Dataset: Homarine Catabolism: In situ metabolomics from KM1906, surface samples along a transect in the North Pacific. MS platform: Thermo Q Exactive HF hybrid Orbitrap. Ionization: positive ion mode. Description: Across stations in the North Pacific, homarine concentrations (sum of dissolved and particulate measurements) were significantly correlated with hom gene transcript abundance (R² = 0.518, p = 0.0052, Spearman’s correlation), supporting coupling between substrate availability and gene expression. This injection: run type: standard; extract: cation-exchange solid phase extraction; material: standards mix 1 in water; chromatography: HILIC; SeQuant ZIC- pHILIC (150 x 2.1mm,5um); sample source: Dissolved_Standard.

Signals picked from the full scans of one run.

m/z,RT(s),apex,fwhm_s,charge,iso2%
93.071,106,2.8e4,47,-,-
288.075,106,2.6e4,6,-,-
397.167,106,2.4e4,10,-,-
121.065,107,5.0e4,9,-,-
183.102,107,3.6e4,23,-,-
121.102,107,3.0e4,34,-,-
144.081,107,2.9e4,44,-,-
294.191,107,2.6e4,9,-,-
84.045,107,2.4e4,16,-,-
176.092,108,3.9e4,8,-,-
213.149,109,2.6e4,22,-,-
307.097,110,4.0e4,19,-,-
104.053,111,5.1e4,9,-,-
145.979,111,2.9e4,103,-,-
147.048,112,1.2e5,8,-,-
146.081,112,3.5e4,10,-,-
231.124,112,2.4e4,12,-,-
210.113,113,9.4e4,10,-,-
709.516,113,3.4e4,25,-,-
252.073,113,3.2e4,5,-,-
180.175,113,2.5e4,22,-,-
135.102,114,5.2e4,45,-,-
180.126,114,3.5e4,6,-,-
230.917,114,2.4e4,20,-,-
388.255,114,2.4e4,5,-,-
344.229,115,3.4e4,8,-,-
493.328,115,3.6e4,70,-,-
366.374,115,3.0e4,63,-,-
243.207,115,3.0e4,125,-,-
154.123,115,3.0e4,33,-,-
230.085,115,2.6e4,20,-,-
302.197,116,1.0e5,8,-,-
111.117,116,4.7e4,8,-,-
93.045,116,2.9e4,108,-,-
268.104,116,2.4e4,4,-,-
126.092,117,4.3e4,11,-,-
300.202,117,4.0e4,12,-,-
188.958,117,2.9e4,17,-,-
206.043,118,9.4e4,9,-,-
212.165,118,7.9e4,10,-,-
